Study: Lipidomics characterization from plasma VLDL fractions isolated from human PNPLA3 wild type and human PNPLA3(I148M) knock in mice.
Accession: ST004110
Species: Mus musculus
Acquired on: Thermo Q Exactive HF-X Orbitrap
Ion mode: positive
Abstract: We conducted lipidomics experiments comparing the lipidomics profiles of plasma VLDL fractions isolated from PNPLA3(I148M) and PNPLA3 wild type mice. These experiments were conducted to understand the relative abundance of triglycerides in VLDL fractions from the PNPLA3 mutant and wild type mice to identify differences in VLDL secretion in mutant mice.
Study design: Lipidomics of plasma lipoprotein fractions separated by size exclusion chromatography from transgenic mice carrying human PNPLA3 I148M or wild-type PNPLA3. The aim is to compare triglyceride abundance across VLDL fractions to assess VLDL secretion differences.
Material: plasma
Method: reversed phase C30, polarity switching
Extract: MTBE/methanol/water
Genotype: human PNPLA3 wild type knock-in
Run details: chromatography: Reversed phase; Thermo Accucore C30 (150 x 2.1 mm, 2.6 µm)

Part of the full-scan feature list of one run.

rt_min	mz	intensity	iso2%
14.63	761.6902	3.3e5	-
14.63	735.5738	2.3e5	-
14.63	1044.9469	2.2e5	-
14.63	226.0121	1.9e5	-
14.63	265.0036	1.8e5	-
14.65	791.6901	1.8e5	-
14.67	745.6573	9.7e5	-
14.67	647.5597	4.7e5	-
14.67	794.5696	3.1e5	-
14.67	1029.9213	2.6e5	-
14.67	785.6891	2.2e5	-
14.67	560.5253	2.1e5	-
14.67	1067.9451	2.0e5	-
14.67	745.6934	2.0e5	-
14.67	211.0928	1.9e5	-
14.67	859.7619	1.8e5	-
14.69	875.7574	2.6e5	-
14.69	685.5565	2.1e5	-
14.71	1042.9278	3.6e5	-
14.71	752.5224	3.5e5	-
14.71	1021.8325	3.4e5	-
14.71	725.6878	3.3e5	-
14.71	648.5627	3.3e5	-
14.71	1041.9296	2.9e5	-
14.71	1068.9424	2.7e5	-
14.71	265.0909	2.2e5	-
14.71	522.5081	2.2e5	-
14.71	265.2387	1.8e5	-
14.71	415.2116	1.7e5	-
14.72	735.6380	3.0e5	-
14.72	684.5568	2.8e5	-
14.72	625.5777	2.0e5	-
14.74	747.5241	2.5e5	-
14.74	204.1595	1.7e5	-
14.74	240.1454	1.7e5	-
14.75	360.1805	2.7e5	-
14.76	771.6391	5.0e5	-
14.76	1003.8421	2.7e5	-
14.76	477.4785	2.6e5	-
14.76	659.6051	2.1e5	-
14.76	289.1622	1.7e5	-
14.78	269.1972	1.8e5	-
14.79	338.1081	2.0e5	-
14.79	288.9220	1.7e5	-
14.81	329.1936	1.7e5	-
14.82	255.1065	1.9e5	-
14.82	772.6422	1.7e5	-
14.84	748.5865	7.0e5	-
14.84	752.5599	3.1e5	-
14.84	746.6267	2.5e5	-
14.85	766.5368	3.0e5	-
14.87	718.5759	8.0e5	-
14.87	213.1711	1.8e5	-
14.88	745.6228	4.5e5	-
14.88	846.6383	3.4e5	-
14.88	744.6750	1.9e5	-
14.88	262.1132	1.8e5	-
14.90	770.6065	2.0e5	-
14.90	385.2928	1.7e5	-
14.91	744.5914	9.6e5	-
14.91	802.5762	4.1e5	-
14.91	987.8944	3.0e5	-
14.91	369.2978	1.8e5	-
14.91	305.0293	1.7e5	-
14.93	862.6328	4.1e5	-
14.93	208.0395	2.7e5	-
14.93	550.5396	2.1e5	-
14.95	203.1392	2.1e5	-
14.95	267.1570	1.7e5	-
14.96	203.4066	2.3e5	-
14.96	679.6354	1.8e5	-
14.96	796.5846	1.7e5	-
14.97	812.2508	1.8e5	-
14.99	203.1498	7.3e5	-
14.99	785.2340	5.0e5	55
14.99	203.1558	4.7e5	-
14.99	203.4005	3.2e5	-
14.99	829.2599	2.6e5	-
14.99	338.2175	1.7e5	-
14.99	859.7616	1.7e5	-
15.00	227.0704	7.9e5	-
15.00	797.6588	5.1e5	-
15.00	798.5421	4.6e5	-
15.00	680.5791	3.3e5	-
15.00	658.5970	3.0e5	-
15.00	585.4774	2.0e5	-
15.02	743.6783	2.3e5	-
15.02	274.2016	1.7e5	-
15.03	816.6295	3.0e5	-
15.03	325.1984	2.0e5	-
15.03	313.1982	1.8e5	-
15.05	301.1621	1.8e5	-
15.08	266.1967	1.7e5	-
15.08	226.1299	1.7e5	-
15.09	233.0787	3.6e5	-
15.09	265.2024	1.7e5	-
15.11	768.5896	2.2e5	-
15.14	672.5264	2.3e5	-
15.14	749.6170	1.8e5	-
15.15	660.5577	3.9e5	-
